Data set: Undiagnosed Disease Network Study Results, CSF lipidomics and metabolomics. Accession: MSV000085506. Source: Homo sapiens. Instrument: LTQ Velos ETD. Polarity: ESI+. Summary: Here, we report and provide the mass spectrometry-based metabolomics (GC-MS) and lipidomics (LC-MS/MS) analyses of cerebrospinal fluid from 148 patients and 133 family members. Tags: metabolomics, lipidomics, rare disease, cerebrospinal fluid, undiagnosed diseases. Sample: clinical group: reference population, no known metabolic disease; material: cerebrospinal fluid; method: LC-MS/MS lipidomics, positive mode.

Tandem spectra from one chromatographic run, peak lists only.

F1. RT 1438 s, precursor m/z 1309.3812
340.9901|10.7%  355.1595|36.1%  356.0955|15.4%  429.0834|55.5%  430.1586|16.2%  431.1786|21.1%
504.3029|19.5%  505.1706|16.9%  579.1233|11.9%  1053.6362|14.1%  1259.2777|12.4%  1260.6851|82.1%
1261.4093|100.0%  1275.3336|15.1%

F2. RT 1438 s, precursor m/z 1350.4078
355.0416|49.2%  705.5454|77.4%  735.4449|56.9%  821.9706|32.9%  912.8771|28.2%  986.9257|76.8%
989.8510|27.7%  1036.0994|36.9%  1138.1837|34.9%  1265.7487|68.6%  1286.0463|50.0%  1293.2336|66.3%
1299.1694|100.0%  1305.7490|77.4%

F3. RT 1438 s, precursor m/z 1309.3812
281.1396|9.4%  355.0948|54.8%  371.1252|10.8%  429.1880|44.2%  430.1847|32.1%  503.1440|15.7%
504.3730|16.8%  652.2505|7.7%  1022.7936|7.6%  1206.1674|8.4%  1221.1016|11.6%  1259.4971|56.5%
1260.3800|100.0%  1274.2986|43.3%

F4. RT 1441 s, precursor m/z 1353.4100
604.8589|33.3%  1082.9586|67.1%  1174.8673|59.8%  1190.5581|36.5%  1252.7990|57.6%  1268.0280|32.6%
1279.3958|62.8%  1293.3823|54.5%  1294.5225|100.0%  1302.9661|36.8%  1304.3024|75.8%  1316.9384|80.1%
1321.6818|48.8%  1335.0795|40.3%

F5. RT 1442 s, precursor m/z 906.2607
149.0452|40.9%  221.0849|67.5%  225.0434|30.4%  239.0956|18.4%  266.9998|14.7%  281.0519|50.1%
285.0105|23.4%  299.0623|31.4%  341.0186|80.7%  355.0707|100.0%  359.0294|51.0%  400.9853|18.0%
415.0378|18.3%  429.0898|31.6%

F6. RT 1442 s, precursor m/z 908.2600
149.0451|64.0%  221.0848|97.7%  225.0434|41.9%  281.0517|63.6%  285.0105|29.1%  299.0620|34.9%
341.0183|82.9%  342.0190|33.9%  343.0166|38.8%  355.0706|100.0%  356.0714|43.6%  357.0684|52.5%
359.0294|56.7%  361.0271|30.2%

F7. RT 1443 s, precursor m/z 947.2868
469.4453|34.3%  647.4230|28.2%  751.0405|31.0%  865.0135|29.7%  887.5624|48.6%  888.6409|43.4%
889.7640|99.1%  905.9400|30.9%  911.8811|58.3%  912.9094|45.8%  928.9481|100.0%  929.7828|44.7%
930.8940|55.6%  931.6575|29.6%

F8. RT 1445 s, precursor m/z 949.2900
265.0144|38.9%  661.4311|35.0%  811.2943|32.3%  837.9034|53.5%  863.8725|69.6%  864.8678|100.0%
875.7625|29.3%  888.5657|60.6%  889.5418|71.0%  897.6364|40.4%  898.6852|28.9%  913.6414|57.5%
931.7574|66.6%  932.3904|42.4%

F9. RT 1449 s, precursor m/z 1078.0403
97.0460|18.1%  116.8769|17.0%  120.9656|28.7%  172.9885|16.7%  260.9050|17.3%  303.6777|17.1%
371.6627|19.7%  375.6704|16.8%  466.4924|25.9%  543.4893|19.1%  561.5082|22.1%  635.5354|49.6%
733.5196|100.0%  811.0308|18.3%

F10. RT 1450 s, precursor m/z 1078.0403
465.4686|6.1%  635.5740|28.3%  686.8034|5.2%  731.6185|9.5%  732.5384|15.3%  733.5561|100.0%
734.6113|12.6%  1060.0308|5.9%

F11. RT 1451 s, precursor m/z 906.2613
147.0662|14.0%  149.0452|45.8%  221.0849|74.4%  225.0435|32.3%  239.0956|21.3%  281.0520|53.7%
285.0103|23.8%  299.0622|34.2%  341.0186|83.8%  355.0706|100.0%  359.0294|53.6%  400.9855|19.4%
415.0380|19.0%  429.0898|30.5%

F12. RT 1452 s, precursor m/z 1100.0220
120.9663|53.3%  176.9927|4.9%  307.3004|19.8%  445.2704|7.8%  464.4832|9.7%  465.4900|83.3%
487.2232|41.9%  635.5417|9.6%  657.5232|92.5%  658.5286|10.9%  675.5326|9.1%  755.5009|100.0%
756.5051|12.2%  1100.0316|4.8%

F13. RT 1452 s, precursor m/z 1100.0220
465.5088|16.1%  755.5262|100.0%  756.4473|12.3%

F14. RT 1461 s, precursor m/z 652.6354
198.2065|7.2%  253.1482|9.1%  255.1562|8.0%  297.2783|9.3%  306.7939|7.6%  309.3487|15.3%
311.3165|20.1%  367.3881|9.3%  520.0103|7.8%  523.2700|13.2%  594.6979|12.3%  617.0534|12.0%
634.7352|82.8%  635.4922|100.0%

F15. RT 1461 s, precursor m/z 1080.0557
120.9669|77.7%  150.1813|61.3%  163.1913|55.9%  205.8875|56.8%  217.8813|55.4%  316.2268|58.4%
340.1223|68.6%  465.4872|89.5%  516.5261|72.4%  657.6624|61.2%  733.5273|60.6%  735.5088|61.5%
752.5474|95.8%  1061.6843|100.0%

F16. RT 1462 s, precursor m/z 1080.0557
367.2997|25.8%  446.3890|8.3%  465.5316|19.1%  466.6788|18.3%  467.4720|9.2%  733.6467|31.8%
734.6508|69.0%  735.6016|100.0%  752.6691|22.2%  756.6036|7.2%  770.5389|17.6%  771.5610|14.9%
1061.8369|35.7%  1062.8903|12.3%

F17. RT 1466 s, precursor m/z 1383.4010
354.9319|19.2%  429.1420|34.3%  430.1337|34.9%  431.1661|24.6%  503.0959|28.4%  504.2050|27.4%
1048.0746|22.3%  1065.1509|16.3%  1333.1552|31.2%  1334.2301|55.6%  1335.2349|100.0%  1348.2056|34.5%
1349.2478|56.1%  1361.6913|24.3%

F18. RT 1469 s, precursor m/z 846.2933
147.0661|12.2%  149.0452|39.8%  167.0558|4.8%  207.0329|20.9%  221.0849|100.0%  225.0435|55.8%
239.0956|25.1%  281.0519|39.4%  295.1038|21.7%  299.0623|24.4%  355.0707|8.5%  369.1230|6.7%

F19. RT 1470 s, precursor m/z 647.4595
147.1174|0.8%  189.1646|0.9%  291.1155|0.8%  347.1786|4.3%  348.1820|0.5%  385.2304|1.4%
403.2412|1.2%  441.2932|12.4%  442.2968|2.2%  591.3989|3.2%  592.4020|0.8%  647.4609|100.0%

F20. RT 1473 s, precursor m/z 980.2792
147.0661|21.2%  149.0452|66.3%  221.0849|90.2%  225.0435|49.5%  239.0957|24.3%  281.0519|100.0%
285.0105|27.2%  299.0623|64.2%  341.0187|93.8%  355.0706|87.8%  359.0294|61.8%  400.9857|17.1%
415.0379|43.2%  429.0898|24.0%

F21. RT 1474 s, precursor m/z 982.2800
147.0658|28.2%  149.0450|81.4%  221.0846|98.9%  225.0432|58.5%  239.0957|32.4%  281.0517|100.0%
282.0521|34.1%  299.0622|61.1%  341.0183|79.3%  342.0196|32.5%  343.0166|29.7%  355.0705|74.5%
356.0711|34.2%  359.0294|55.0%

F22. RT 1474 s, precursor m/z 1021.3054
282.2436|24.0%  308.1705|35.2%  310.2930|100.0%  430.4314|23.6%  641.6984|76.7%  665.5297|25.4%
702.0646|20.7%  856.2802|31.8%  936.6597|32.4%  943.8890|24.5%  962.5200|22.1%  985.6939|38.2%
1002.9301|26.2%  1003.8231|83.2%

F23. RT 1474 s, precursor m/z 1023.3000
346.6778|15.7%  579.6531|14.2%  674.0191|15.1%  675.5269|16.1%  912.8448|41.4%  937.9474|15.7%
963.7664|100.0%  964.7212|61.7%  987.3010|16.2%  994.7602|15.1%  998.7293|16.0%  1005.4326|36.0%
1006.5231|32.3%  1013.5316|20.6%

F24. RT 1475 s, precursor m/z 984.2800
149.0452|96.0%  221.0850|100.0%  223.0817|39.8%  225.0438|52.5%  281.0521|87.1%  282.0529|41.7%
283.0493|60.2%  299.0624|45.0%  341.0185|65.9%  342.0195|40.0%  343.0166|62.1%  355.0710|56.3%
356.0716|43.9%  357.0684|65.3%

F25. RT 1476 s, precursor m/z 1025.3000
751.8444|32.4%  875.6237|33.7%  911.5933|31.2%  940.2075|62.2%  963.1749|42.5%  964.8931|27.3%
965.8204|100.0%  982.7828|35.2%  989.7829|34.4%  990.5389|31.5%  995.6106|29.6%  1006.9988|41.6%
1007.8491|88.4%  1014.2150|34.9%

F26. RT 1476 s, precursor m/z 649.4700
147.1173|2.4%  189.1645|1.9%  291.1153|1.7%  347.1783|7.9%  348.1817|8.9%  385.2303|1.8%
386.2341|3.1%  404.2442|2.5%  441.2931|11.2%  442.2967|26.4%  443.2999|6.3%  592.4019|9.0%
593.4052|3.2%  649.4673|100.0%

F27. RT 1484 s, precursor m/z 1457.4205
355.1372|24.1%  356.0608|20.2%  429.1008|24.0%  430.0749|12.9%  431.0870|12.4%  445.0365|9.0%
503.2255|13.9%  504.1336|6.9%  1247.1470|6.7%  1335.1451|26.3%  1408.1688|15.7%  1409.2596|100.0%
1422.7766|22.5%  1423.4866|32.1%

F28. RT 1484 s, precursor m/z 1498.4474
719.6157|27.8%  949.7172|13.8%  1193.8490|28.9%  1410.0311|28.2%  1414.0310|19.7%  1414.9406|18.3%
1434.2557|20.0%  1435.9037|37.6%  1436.8206|30.8%  1438.6495|21.2%  1439.9797|34.1%  1449.8077|12.0%
1480.5000|29.9%  1498.4423|100.0%

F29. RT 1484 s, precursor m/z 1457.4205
341.1589|11.0%  342.0510|14.7%  355.1211|44.9%  356.1302|14.4%  429.0934|59.1%  430.1523|31.8%
503.1521|39.2%  504.1936|28.0%  1391.7649|11.2%  1399.9493|12.5%  1406.5950|42.0%  1407.5398|68.3%
1408.2681|100.0%  1422.3247|43.7%

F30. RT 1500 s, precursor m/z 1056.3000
281.0487|44.4%  282.1281|14.0%  283.0637|14.5%  340.9983|19.8%  355.0758|100.0%  356.0928|53.6%
357.0764|40.0%  429.0766|45.1%  430.0649|28.4%  431.0511|23.6%  503.1205|30.1%  504.1091|18.6%
505.2449|28.7%  1039.4465|22.3%

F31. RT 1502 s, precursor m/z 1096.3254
915.8306|13.9%  1039.7498|100.0%  1040.8363|6.3%  1075.0746|4.9%  1075.8580|11.1%  1079.8923|26.1%
1080.6731|6.3%

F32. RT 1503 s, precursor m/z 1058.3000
281.0239|34.2%  282.9857|29.4%  355.0604|98.1%  356.0666|83.1%  357.0654|100.0%  358.1040|33.2%
429.2672|43.7%  430.2003|34.6%  431.1215|64.7%  432.2311|28.6%  503.1607|33.0%  505.1365|50.0%
506.2220|25.2%  1041.3621|49.2%

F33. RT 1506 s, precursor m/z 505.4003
253.0099|12.5%  281.0808|12.3%  282.0793|13.5%  283.1707|21.6%  417.0409|17.8%  420.1053|12.9%
445.3563|18.1%  447.1442|17.4%  463.1923|9.5%  487.2950|39.3%  488.4079|24.6%  496.8644|73.6%
497.5088|33.5%  505.4077|100.0%

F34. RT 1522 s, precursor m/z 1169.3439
519.2092|59.3%  555.1082|15.6%  898.8255|13.6%  1020.7721|12.2%  1109.8943|14.2%  1125.5792|15.0%
1127.7825|12.9%  1139.9932|15.6%  1141.8536|25.6%  1151.0112|47.6%  1152.8691|100.0%  1153.7842|14.4%
1154.8142|29.6%  1161.4983|21.2%

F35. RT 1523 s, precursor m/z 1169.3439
519.2819|48.5%  896.9171|10.4%  957.3829|15.8%  1009.0511|10.6%  1053.5780|10.3%  1084.1268|18.4%
1109.5397|57.1%  1110.8550|29.4%  1133.4064|11.2%  1138.8796|11.0%  1142.2736|11.5%  1151.0850|45.9%
1151.8652|100.0%  1152.8458|15.0%

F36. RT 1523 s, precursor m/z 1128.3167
149.0451|55.5%  221.0847|100.0%  225.0432|56.2%  239.0960|28.0%  281.0516|85.3%  282.0522|27.5%
285.0106|34.4%  299.0628|42.5%  341.0182|79.3%  342.0191|29.0%  355.0706|72.1%  356.0711|38.5%
359.0282|40.5%  415.0402|22.3%

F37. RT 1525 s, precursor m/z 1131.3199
281.1647|24.9%  282.1058|17.0%  341.0161|38.9%  342.1427|21.1%  355.1091|100.0%  356.0366|46.7%
357.1912|42.6%  358.0936|19.1%  429.1463|93.0%  430.0912|82.1%  431.1682|47.7%  432.1020|28.1%
504.1242|21.3%  1114.1586|37.6%

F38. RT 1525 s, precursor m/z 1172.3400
281.0857|33.7%  489.2020|25.1%  521.1569|100.0%  790.4941|41.9%  835.5974|21.7%  1003.9456|60.7%
1053.8524|95.8%  1090.7025|79.1%  1127.9761|42.0%  1135.7700|30.5%  1137.1993|43.8%  1143.6268|29.3%
1149.9487|22.1%  1154.2070|48.3%

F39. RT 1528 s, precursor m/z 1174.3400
780.9504|35.1%  829.6436|45.6%  870.7088|36.8%  964.7357|100.0%  974.9692|55.9%  1024.0546|39.6%
1088.6422|34.3%  1094.2560|38.0%  1095.9175|37.4%  1116.2158|36.6%  1140.7249|92.2%  1142.8109|49.9%
1155.9659|97.1%  1170.9744|59.0%

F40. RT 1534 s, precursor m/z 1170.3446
341.1285|15.4%  919.6663|27.8%  968.7457|14.7%  1035.9099|12.7%  1054.9148|19.4%  1071.0677|14.1%
1111.0640|26.0%  1111.8314|21.3%  1113.7600|20.4%  1114.9969|83.6%  1115.8959|15.1%  1124.8586|13.3%
1152.9453|59.6%  1154.0344|100.0%

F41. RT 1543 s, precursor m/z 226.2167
86.0913|100.0%  100.0702|95.5%  126.1446|8.5%  127.1283|9.0%  166.0805|73.6%  167.1421|53.4%
180.1879|4.4%  184.2019|8.1%  208.1308|26.0%  209.2426|13.0%

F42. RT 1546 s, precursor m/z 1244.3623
637.7543|13.1%  751.7055|18.7%  884.2181|17.2%  935.8706|15.7%  1112.9813|26.8%  1160.5569|28.5%
1163.5385|15.9%  1185.3601|19.3%  1193.1409|74.7%  1202.7135|19.5%  1208.8300|46.4%  1209.9075|11.8%
1217.5442|20.7%  1227.0856|100.0%

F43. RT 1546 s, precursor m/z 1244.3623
809.8832|43.2%  1111.8661|55.4%  1112.9750|45.7%  1171.8961|55.7%  1183.8983|44.8%  1186.9194|27.1%
1190.8339|30.5%  1198.6765|66.7%  1207.0477|24.8%  1210.1394|32.1%  1211.6464|61.0%  1222.2604|34.5%
1226.1418|100.0%  1227.1007|98.4%

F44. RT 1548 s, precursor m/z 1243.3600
917.8685|8.0%  942.9105|6.0%  971.1596|4.2%  975.0643|5.0%  1027.5387|4.2%  1057.5919|13.2%
1095.3438|4.8%  1112.0493|6.2%  1155.7559|7.2%  1179.8618|9.1%  1190.9984|6.0%  1218.5509|10.0%
1225.1029|100.0%  1226.0052|61.8%

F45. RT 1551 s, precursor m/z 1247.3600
891.7110|29.0%  910.7122|18.9%  1099.1987|23.9%  1113.1696|33.7%  1119.9656|30.8%  1162.5770|21.2%
1186.3823|20.5%  1187.3933|33.7%  1188.9564|64.1%  1189.9723|18.9%  1191.0105|26.9%  1209.9995|30.6%
1219.3804|41.2%  1229.6254|100.0%

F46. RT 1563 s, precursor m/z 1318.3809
896.9053|21.8%  990.8913|18.5%  1062.9637|31.5%  1066.6743|39.6%  1129.0448|38.4%  1185.4054|22.2%
1259.1293|27.3%  1261.9191|40.4%  1263.0948|61.9%  1270.0603|38.7%  1270.7085|58.2%  1273.4709|55.2%
1282.8324|100.0%  1293.5818|36.2%

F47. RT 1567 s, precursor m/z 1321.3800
540.2944|27.5%  873.6187|37.1%  939.7935|25.0%  1013.6749|19.7%  1091.3384|19.6%  1110.4495|33.3%
1195.9653|21.2%  1228.8037|53.1%  1264.2249|23.3%  1279.1335|25.9%  1280.0574|18.9%  1287.8440|18.6%
1302.6802|37.0%  1304.0249|100.0%

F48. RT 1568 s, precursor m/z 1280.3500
280.9992|43.9%  343.0952|24.3%  355.0295|100.0%  356.0101|57.9%  357.0284|90.5%  429.1235|74.4%
430.0641|56.8%  431.1581|78.4%  432.0101|39.1%  503.1612|39.4%  504.0956|69.1%  505.1678|65.0%
506.0393|28.0%  1263.1547|45.5%

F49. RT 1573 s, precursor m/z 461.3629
83.0703|9.3%  85.0989|40.8%  99.0703|45.7%  141.1138|85.1%  148.9935|12.5%  155.1357|61.3%
289.1572|100.0%  303.1188|91.8%  307.1271|41.7%  321.1547|34.6%  401.3134|5.1%  403.0233|7.6%
443.2975|8.5%  452.9189|4.2%

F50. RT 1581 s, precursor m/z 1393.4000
619.5157|37.0%  829.6890|26.8%  837.0161|36.0%  985.6750|23.0%  1017.2535|20.5%  1043.4213|17.2%
1125.0049|58.4%  1161.2672|17.1%  1328.0919|48.4%  1328.8027|15.6%  1333.8865|22.4%  1375.2814|100.0%
1376.0657|15.2%  1377.1074|34.6%

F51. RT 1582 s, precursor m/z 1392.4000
712.1214|41.2%  863.0366|34.2%  1072.8889|57.0%  1225.2112|34.0%  1248.9926|35.4%  1289.4246|30.1%
1307.7405|55.0%  1327.5576|100.0%  1332.7788|62.7%  1340.9519|32.3%  1345.3501|28.6%  1346.1422|45.8%
1355.8879|28.5%  1378.5562|30.6%

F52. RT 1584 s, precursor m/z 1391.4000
710.7733|42.2%  786.7142|42.1%  975.5227|26.8%  1043.1527|37.9%  1161.3658|38.0%  1295.2814|47.0%
1306.6433|38.2%  1318.0381|40.6%  1326.2963|60.5%  1353.8745|32.0%  1356.3630|48.3%  1372.1581|38.8%
1373.6929|61.7%  1374.5341|100.0%

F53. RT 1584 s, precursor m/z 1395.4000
433.9865|73.3%  786.9879|20.2%  1062.1915|31.9%  1073.9927|21.9%  1244.9362|23.3%  1264.0536|53.0%
1331.0253|34.6%  1335.4675|32.4%  1339.2212|47.1%  1358.0536|26.1%  1359.5153|26.6%  1376.9955|100.0%
1379.3765|39.8%  1382.5381|25.9%

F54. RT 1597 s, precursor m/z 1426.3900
324.9326|12.7%  327.0317|9.2%  341.0439|26.4%  342.0531|11.6%  343.0745|8.6%  355.0336|82.9%
356.0546|28.6%  357.1399|13.2%  429.1285|100.0%  430.0893|45.1%  431.0928|25.9%  503.0888|47.2%
504.0771|18.5%  505.1483|18.5%

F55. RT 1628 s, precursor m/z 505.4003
253.0485|16.5%  268.9904|5.4%  283.1248|6.1%  298.8631|4.7%  323.3038|5.2%  417.0640|5.9%
445.2675|10.6%  447.2764|14.0%  470.3766|4.4%  487.4244|42.9%  488.3002|100.0%  489.3585|4.6%
496.9073|60.5%  497.5334|16.8%

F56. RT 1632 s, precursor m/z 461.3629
83.1032|8.7%  85.0755|40.8%  99.0683|46.2%  113.1122|7.8%  141.1115|86.0%  148.9556|8.3%
155.0801|65.8%  288.3367|10.2%  289.1331|100.0%  302.0765|5.4%  303.1310|92.0%  307.1434|41.7%
321.1401|33.0%  443.1042|5.5%

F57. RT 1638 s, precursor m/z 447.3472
85.0800|33.1%  86.0964|10.4%  99.1009|22.1%  100.1220|8.5%  141.1470|85.3%  142.1441|48.7%
149.0589|7.9%  289.1656|60.1%  290.1442|100.0%  307.1768|17.6%  308.1790|27.6%

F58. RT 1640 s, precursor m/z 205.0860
116.9331|14.7%  205.0860|100.0%

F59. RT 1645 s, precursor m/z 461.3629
83.0845|9.0%  85.1197|43.5%  99.0779|44.9%  113.1270|5.8%  141.1161|74.8%  149.0370|10.0%
155.1309|66.8%  289.1161|100.0%  303.1419|80.5%  307.1712|38.0%  321.2241|30.0%  403.2503|4.4%
443.2680|7.3%

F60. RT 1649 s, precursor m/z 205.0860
182.8438|12.0%  205.0859|100.0%
